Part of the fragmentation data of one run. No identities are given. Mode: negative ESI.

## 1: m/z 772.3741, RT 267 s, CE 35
(158.974 | 1000)
(462.284 | 748)
(594.382 | 746)
(100.933 | 477)
(115.920 | 425)
(472.552 | 202)
(386.469 | 193)
(384.004 | 187)
(244.875 | 170)
(209.105 | 169)
(150.091 | 163)
(108.098 | 144)
(106.963 | 118)
(108.984 | 101)

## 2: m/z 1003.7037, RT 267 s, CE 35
(173.402 | 1000)
(173.412 | 409)
(898.086 | 128)
(218.112 | 115)
(163.338 | 101)
(161.516 | 99)
(120.236 | 86)
(114.815 | 85)
(150.758 | 84)
(143.780 | 82)
(100.226 | 67)
(111.178 | 66)
(99.594 | 60)

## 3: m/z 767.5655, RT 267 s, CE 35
(255.231 | 1000)
(723.283 | 910)
(398.205 | 814)
(746.602 | 708)
(591.505 | 683)
(380.410 | 668)
(225.778 | 602)
(172.011 | 498)
(131.097 | 472)
(161.052 | 460)
(117.007 | 458)
(97.065 | 428)
(114.040 | 358)
(92.937 | 315)
(88.876 | 307)
(88.921 | 276)

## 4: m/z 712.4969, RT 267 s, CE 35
(388.987 | 1000)
(113.916 | 703)
(306.048 | 689)
(213.770 | 670)

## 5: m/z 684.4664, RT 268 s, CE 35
(506.320 | 1000)
(112.985 | 741)
(638.417 | 569)
(505.318 | 388)
(338.943 | 298)
(100.933 | 267)
(253.805 | 257)
(613.191 | 232)
(196.038 | 230)

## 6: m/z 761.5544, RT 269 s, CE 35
(761.554 | 1000)
(633.498 | 274)
(322.012 | 243)
(316.206 | 236)
(570.769 | 231)
(361.166 | 223)
(238.982 | 213)
(228.880 | 199)
(135.107 | 190)

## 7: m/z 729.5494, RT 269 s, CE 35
(226.901 | 1000)
(698.525 | 975)
(145.995 | 959)
(335.273 | 941)
(124.851 | 897)
(598.672 | 865)

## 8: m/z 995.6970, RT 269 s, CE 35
(360.266 | 1000)
(337.217 | 771)
(143.923 | 687)
(163.160 | 653)
(132.990 | 619)
(108.146 | 506)
(107.947 | 453)

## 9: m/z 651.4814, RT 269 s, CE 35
(174.955 | 1000)
(125.097 | 902)
(587.427 | 588)
(529.759 | 518)
(367.380 | 509)
(648.064 | 506)
(351.436 | 491)
(276.184 | 479)
(446.507 | 451)
(233.172 | 449)
(202.988 | 425)
(109.928 | 417)

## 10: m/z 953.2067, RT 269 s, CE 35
(829.351 | 1000)
(457.753 | 995)
(592.935 | 927)
(526.224 | 904)
(896.583 | 903)
(484.906 | 878)
(313.358 | 864)
(464.167 | 826)
(171.899 | 818)
(368.407 | 792)
(152.919 | 739)
(166.833 | 677)
(174.118 | 661)
(107.035 | 579)
(119.048 | 573)
(117.087 | 517)
(99.895 | 512)

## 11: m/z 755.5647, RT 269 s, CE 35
(250.265 | 1000)
(231.962 | 806)
(413.093 | 800)
(158.974 | 739)
(111.101 | 542)
(110.873 | 486)
(90.087 | 389)

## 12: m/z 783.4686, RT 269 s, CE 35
(158.974 | 1000)
(100.933 | 767)
(703.109 | 415)
(115.920 | 413)
(244.783 | 412)
(300.326 | 386)
(212.846 | 380)
(282.275 | 342)
(120.957 | 274)
(143.037 | 274)
(108.889 | 209)
(87.096 | 159)

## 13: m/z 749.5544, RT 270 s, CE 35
(749.553 | 1000)
(438.724 | 374)
(458.858 | 352)
(125.096 | 329)
(528.398 | 310)
(398.818 | 300)
(249.900 | 294)
(501.131 | 286)
(512.808 | 281)
(176.939 | 276)
(235.122 | 274)
(503.708 | 272)
(180.157 | 267)
(97.065 | 244)

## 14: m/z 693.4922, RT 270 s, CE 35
(647.533 | 1000)
(662.723 | 733)
(294.946 | 683)
(510.601 | 677)
(112.964 | 667)
(287.691 | 658)
(172.145 | 609)

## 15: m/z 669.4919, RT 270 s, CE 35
(173.403 | 1000)
(173.412 | 334)
(357.912 | 120)
(568.850 | 120)
(114.008 | 117)
(142.346 | 116)
(354.573 | 113)
(283.370 | 113)
(93.751 | 111)
(352.537 | 111)
(172.753 | 107)
(86.618 | 100)
(132.597 | 98)

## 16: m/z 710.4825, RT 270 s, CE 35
(512.057 | 1000)
(106.895 | 946)
(252.147 | 801)
(145.951 | 784)
(685.999 | 776)
(435.250 | 767)
(126.866 | 677)

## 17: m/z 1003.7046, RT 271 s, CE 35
(409.750 | 1000)
(742.099 | 891)
(371.133 | 887)
(774.363 | 875)
(374.812 | 872)
(763.523 | 813)
(175.052 | 813)
(299.049 | 812)
(142.953 | 700)
(100.855 | 499)
(112.980 | 483)

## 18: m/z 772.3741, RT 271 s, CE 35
(594.381 | 1000)
(462.283 | 691)
(158.974 | 639)
(100.933 | 514)
(726.481 | 493)
(115.920 | 447)
(377.859 | 292)
(423.443 | 237)
(456.844 | 236)
(273.736 | 228)
(243.036 | 215)
(180.042 | 207)
(235.256 | 202)
(284.090 | 194)
(196.154 | 182)
(107.015 | 136)
(106.965 | 125)

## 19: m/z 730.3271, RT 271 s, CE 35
(684.437 | 1000)
(462.287 | 888)
(552.338 | 844)
(594.385 | 619)
(100.934 | 574)
(158.975 | 540)
(115.921 | 273)
(447.280 | 195)
(609.920 | 169)
(227.971 | 168)
(227.957 | 156)
(147.130 | 154)
(437.418 | 154)
(336.301 | 152)
(224.250 | 150)
(271.997 | 146)
(276.877 | 141)

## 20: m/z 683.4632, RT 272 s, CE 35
(506.320 | 1000)
(112.985 | 520)
(638.414 | 258)
(408.038 | 248)
(231.969 | 235)
(318.059 | 226)
(222.182 | 224)
(171.918 | 222)
(308.239 | 218)
(559.113 | 210)
(87.929 | 205)
(615.888 | 203)
(170.815 | 201)
(304.173 | 199)
(81.941 | 181)

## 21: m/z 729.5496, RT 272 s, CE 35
(173.405 | 1000)
(428.200 | 79)
(130.731 | 77)
(727.426 | 76)
(119.424 | 74)
(89.593 | 74)
(107.216 | 71)
(199.378 | 70)
(247.346 | 69)
(106.678 | 68)
(140.482 | 65)

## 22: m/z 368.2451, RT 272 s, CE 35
(324.091 | 1000)
(224.076 | 694)
(296.097 | 688)
(199.044 | 338)
(268.066 | 209)
(183.050 | 124)
(179.018 | 109)
(84.883 | 90)
(181.034 | 86)
(270.177 | 83)
(61.051 | 81)
(226.019 | 78)
(64.009 | 77)
(215.891 | 75)

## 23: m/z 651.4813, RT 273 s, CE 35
(174.955 | 1000)
(106.878 | 970)
(329.146 | 751)
(162.999 | 667)

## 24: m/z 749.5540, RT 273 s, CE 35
(749.554 | 1000)
(452.670 | 340)
(723.564 | 333)
(585.326 | 331)
(261.123 | 310)
(623.876 | 300)
(186.904 | 289)
(157.938 | 251)
(106.906 | 244)
(114.862 | 209)
(123.972 | 199)

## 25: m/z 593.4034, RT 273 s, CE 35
(258.006 | 1000)
(169.100 | 777)
(97.051 | 755)
(204.223 | 753)
(202.042 | 729)
(365.191 | 727)
(95.125 | 704)
(77.021 | 703)

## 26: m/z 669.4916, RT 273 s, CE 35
(188.182 | 1000)
(625.251 | 918)
(520.651 | 909)
(293.894 | 844)
(333.076 | 834)
(597.073 | 802)
(455.542 | 787)
(166.077 | 761)
(166.117 | 746)

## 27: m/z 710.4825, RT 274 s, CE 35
(173.402 | 1000)
(147.306 | 750)
(147.316 | 611)
(147.326 | 377)
(173.411 | 364)
(147.298 | 289)
(147.287 | 257)
(109.991 | 235)
(589.125 | 232)
(147.334 | 208)
(170.253 | 202)
(148.875 | 200)
(93.769 | 194)
(183.545 | 185)
(232.433 | 176)
(126.663 | 172)

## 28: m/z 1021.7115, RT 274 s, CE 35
(682.532 | 1000)
(932.005 | 958)
(910.494 | 958)
(832.723 | 907)
(316.151 | 828)
(117.063 | 646)
(107.040 | 528)
(108.090 | 486)

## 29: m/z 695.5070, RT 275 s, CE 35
(173.408 | 1000)
(141.794 | 72)
(139.979 | 72)
(492.946 | 69)
(126.390 | 64)

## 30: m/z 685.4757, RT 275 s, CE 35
(507.317 | 1000)
(384.966 | 498)
(458.981 | 475)
(219.145 | 450)
(123.088 | 448)
(320.740 | 414)
(110.044 | 399)
(523.290 | 392)
(639.224 | 389)
(98.925 | 385)

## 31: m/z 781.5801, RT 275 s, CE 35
(485.346 | 1000)
(111.081 | 793)
(255.232 | 707)
(100.933 | 697)
(158.974 | 664)
(295.226 | 533)
(525.340 | 483)
(173.081 | 383)
(249.000 | 336)
(115.920 | 327)
(539.036 | 317)
(421.303 | 312)
(688.708 | 311)
(516.348 | 299)
(415.667 | 292)
(204.196 | 281)
(643.698 | 275)
(125.096 | 266)
(221.788 | 264)
(137.062 | 224)

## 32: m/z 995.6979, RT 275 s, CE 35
(480.311 | 1000)
(703.900 | 897)
(205.961 | 880)
(736.357 | 846)
(269.032 | 779)
(115.116 | 542)

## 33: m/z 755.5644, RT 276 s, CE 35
(755.562 | 1000)
(527.399 | 599)
(591.139 | 590)
(285.076 | 535)
(468.248 | 519)
(172.895 | 508)
(255.996 | 471)
(210.074 | 468)
(224.877 | 453)
(104.923 | 389)
(132.000 | 373)
(109.145 | 353)
(121.098 | 329)
(111.082 | 325)
(105.076 | 317)
(104.101 | 313)
(90.015 | 237)

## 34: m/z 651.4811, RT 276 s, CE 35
(174.955 | 1000)
(531.091 | 730)
(596.088 | 656)
(106.909 | 630)
(527.355 | 598)
(165.959 | 593)
(439.044 | 593)
(130.867 | 526)

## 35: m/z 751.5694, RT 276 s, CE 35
(751.568 | 1000)
(255.231 | 344)
(97.065 | 257)
(233.101 | 182)
(398.034 | 159)
(186.872 | 140)
(118.914 | 106)
(117.101 | 105)

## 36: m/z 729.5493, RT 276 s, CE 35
(251.254 | 1000)
(676.042 | 935)
(237.945 | 832)
(316.300 | 824)
(273.956 | 822)
(110.914 | 774)

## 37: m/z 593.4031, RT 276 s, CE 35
(456.366 | 1000)
(342.834 | 995)
(337.810 | 960)
(530.243 | 944)
(123.958 | 917)
(584.636 | 916)
(315.760 | 860)
(185.122 | 793)

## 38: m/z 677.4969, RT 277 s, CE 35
(576.091 | 1000)
(567.477 | 972)
(517.093 | 919)
(205.181 | 912)
(154.833 | 910)
(126.133 | 867)
(288.085 | 843)
(533.866 | 840)

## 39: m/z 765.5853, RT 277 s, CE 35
(765.585 | 1000)
(255.231 | 352)
(297.242 | 285)
(111.081 | 239)
(485.346 | 226)
(629.519 | 140)
(173.081 | 137)
(719.572 | 101)
(569.033 | 94)
(719.372 | 93)
(246.873 | 85)
(494.058 | 81)
(125.096 | 67)
(187.788 | 66)
(112.115 | 58)
(126.867 | 57)
(105.051 | 52)
(100.933 | 47)
(108.993 | 46)
(106.950 | 46)

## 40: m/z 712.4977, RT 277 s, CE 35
(86.967 | 1000)
(205.219 | 996)
(615.556 | 956)
(162.998 | 919)
(176.831 | 908)
(239.131 | 884)

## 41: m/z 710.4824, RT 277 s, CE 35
(257.319 | 1000)
(615.826 | 979)
(101.963 | 835)
(85.000 | 793)

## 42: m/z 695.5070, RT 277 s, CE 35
(422.130 | 1000)
(124.854 | 923)
(642.316 | 900)
(267.033 | 843)
(343.706 | 796)
(312.952 | 767)

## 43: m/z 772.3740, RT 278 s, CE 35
(158.974 | 1000)
(100.933 | 834)
(594.381 | 683)
(462.284 | 634)
(115.920 | 528)
(726.480 | 483)
(747.091 | 243)
(443.535 | 240)
(222.010 | 203)
(340.360 | 201)
(225.075 | 188)
(112.984 | 155)
(127.015 | 133)
(93.871 | 112)

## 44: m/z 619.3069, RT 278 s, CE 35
(158.975 | 1000)
(100.933 | 999)
(115.920 | 432)
(323.823 | 115)
(140.917 | 105)
(529.776 | 102)
(568.428 | 96)
(88.047 | 95)
(157.938 | 90)
(320.811 | 88)
(89.068 | 87)
(94.952 | 86)

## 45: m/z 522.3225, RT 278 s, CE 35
(106.130 | 1000)
(141.110 | 938)
(419.783 | 860)
(403.900 | 794)
(471.456 | 781)

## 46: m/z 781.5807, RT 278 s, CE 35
(295.226 | 1000)
(111.081 | 862)
(485.345 | 790)
(525.341 | 637)
(158.975 | 626)
(100.933 | 536)
(258.297 | 513)
(255.232 | 449)
(247.117 | 432)
(689.168 | 419)
(322.214 | 399)
(444.000 | 395)
(275.056 | 393)
(339.324 | 375)
(194.003 | 340)
(107.011 | 281)

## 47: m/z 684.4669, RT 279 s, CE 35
(507.320 | 1000)
(639.420 | 546)
(112.985 | 494)
(625.633 | 486)
(299.685 | 475)
(495.891 | 453)
(461.084 | 446)
(614.315 | 438)
(80.019 | 425)
(649.029 | 414)
(276.884 | 393)
(390.125 | 393)
(186.985 | 382)
(169.014 | 381)
(83.998 | 371)
(267.319 | 369)
(248.838 | 357)

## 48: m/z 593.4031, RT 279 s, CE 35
(120.030 | 1000)
(334.320 | 932)
(258.982 | 900)
(521.463 | 864)
(302.752 | 861)
(81.961 | 824)
(131.054 | 818)

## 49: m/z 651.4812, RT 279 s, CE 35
(174.956 | 1000)
(602.929 | 896)
(557.617 | 807)
(425.795 | 791)
(244.134 | 773)
(629.988 | 761)
(510.943 | 758)
(107.025 | 756)
(311.906 | 707)
(97.877 | 692)

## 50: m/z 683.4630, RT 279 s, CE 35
(505.318 | 1000)
(637.414 | 421)
(158.975 | 147)
(224.206 | 107)
(137.070 | 97)
(434.803 | 97)
(107.048 | 96)
(217.830 | 93)
(422.012 | 90)

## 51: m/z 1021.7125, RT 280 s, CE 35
(889.530 | 1000)
(645.888 | 987)
(241.782 | 789)
(221.272 | 787)
(143.921 | 678)
(152.832 | 677)
(146.844 | 662)
(99.037 | 401)
(99.058 | 389)

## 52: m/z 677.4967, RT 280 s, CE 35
(647.848 | 1000)
(301.129 | 989)
(291.994 | 915)
(274.733 | 914)
(133.087 | 913)
(95.050 | 896)
(94.933 | 872)
(348.951 | 865)
(352.961 | 862)
(301.998 | 815)
(149.846 | 812)

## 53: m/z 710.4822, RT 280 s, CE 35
(83.048 | 1000)
(246.869 | 912)
(429.082 | 853)
(153.043 | 840)
(239.304 | 840)
(392.777 | 838)
(127.971 | 811)
(541.733 | 773)

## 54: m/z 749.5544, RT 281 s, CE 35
(749.555 | 1000)
(499.363 | 245)
(336.016 | 183)
(699.707 | 181)
(248.080 | 168)
(362.841 | 158)
(184.982 | 143)
(130.951 | 127)
(138.825 | 126)
(114.854 | 99)
(98.858 | 95)

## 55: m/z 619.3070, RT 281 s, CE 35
(158.975 | 1000)
(100.933 | 706)
(115.920 | 366)
(95.027 | 122)
(539.502 | 108)
(171.923 | 103)
(115.998 | 102)
(170.097 | 100)
(458.766 | 99)
(230.004 | 96)
(223.278 | 86)

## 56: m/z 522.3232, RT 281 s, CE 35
(124.907 | 1000)
(227.778 | 932)
(235.264 | 930)
(136.929 | 921)
(514.125 | 862)
(70.044 | 854)
(419.954 | 849)
(185.785 | 810)
(495.909 | 760)
(164.886 | 731)
(119.875 | 693)

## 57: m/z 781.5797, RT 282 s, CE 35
(111.081 | 1000)
(255.231 | 637)
(125.096 | 451)
(295.226 | 418)
(173.081 | 386)
(652.549 | 342)
(671.469 | 333)
(571.111 | 305)
(399.281 | 301)
(256.038 | 299)
(751.761 | 295)
(213.002 | 286)
(292.856 | 247)
(185.834 | 232)
(159.011 | 226)
(123.080 | 223)
(100.933 | 186)
(102.072 | 151)
(98.027 | 129)

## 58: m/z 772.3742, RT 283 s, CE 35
(158.974 | 1000)
(594.381 | 941)
(100.933 | 724)
(115.920 | 480)
(726.479 | 461)
(462.283 | 442)
(752.999 | 274)
(391.290 | 210)
(259.003 | 201)
(201.151 | 199)
(127.872 | 190)
(197.240 | 178)
(132.139 | 160)
(107.032 | 159)
(114.000 | 134)
(109.132 | 132)
(116.008 | 120)

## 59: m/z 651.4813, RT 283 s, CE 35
(174.956 | 1000)
(494.879 | 577)
(111.965 | 544)
(152.195 | 506)
(386.241 | 496)
(246.085 | 489)
(566.243 | 481)
(187.957 | 474)
(147.006 | 462)
(127.006 | 455)
(83.082 | 441)

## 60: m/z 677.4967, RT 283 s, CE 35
(281.017 | 1000)
(128.911 | 962)
(220.079 | 941)
(118.960 | 927)
(148.959 | 915)

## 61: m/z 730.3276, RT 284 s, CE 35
(552.338 | 1000)
(462.288 | 831)
(684.438 | 791)
(158.976 | 711)
(100.934 | 500)
(594.384 | 454)
(115.921 | 390)
(448.329 | 201)
(496.532 | 189)
(236.037 | 183)
(154.805 | 171)
(174.960 | 156)
(100.908 | 150)

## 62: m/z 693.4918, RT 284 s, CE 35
(610.544 | 1000)
(647.529 | 867)
(534.987 | 772)
(634.969 | 771)
(152.052 | 750)
(535.039 | 718)

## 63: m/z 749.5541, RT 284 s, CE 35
(749.554 | 1000)
(255.232 | 119)
(487.757 | 117)
(281.246 | 116)
(211.985 | 115)
(249.181 | 113)
(415.452 | 113)
(451.920 | 109)
(167.107 | 108)
(199.168 | 104)

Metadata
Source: Homo sapiens
Instrument: Obitrap ID-X Tribrid
Study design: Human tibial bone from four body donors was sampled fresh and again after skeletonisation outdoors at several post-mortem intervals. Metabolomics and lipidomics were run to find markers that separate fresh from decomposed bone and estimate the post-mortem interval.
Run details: material: tibial bone; clinical group: deceased body donor; method: HILIC, negative ESI, metabolomics; decomposition stage: Fresh; time: 2-10 days (fresh, pre-placement)
Dataset: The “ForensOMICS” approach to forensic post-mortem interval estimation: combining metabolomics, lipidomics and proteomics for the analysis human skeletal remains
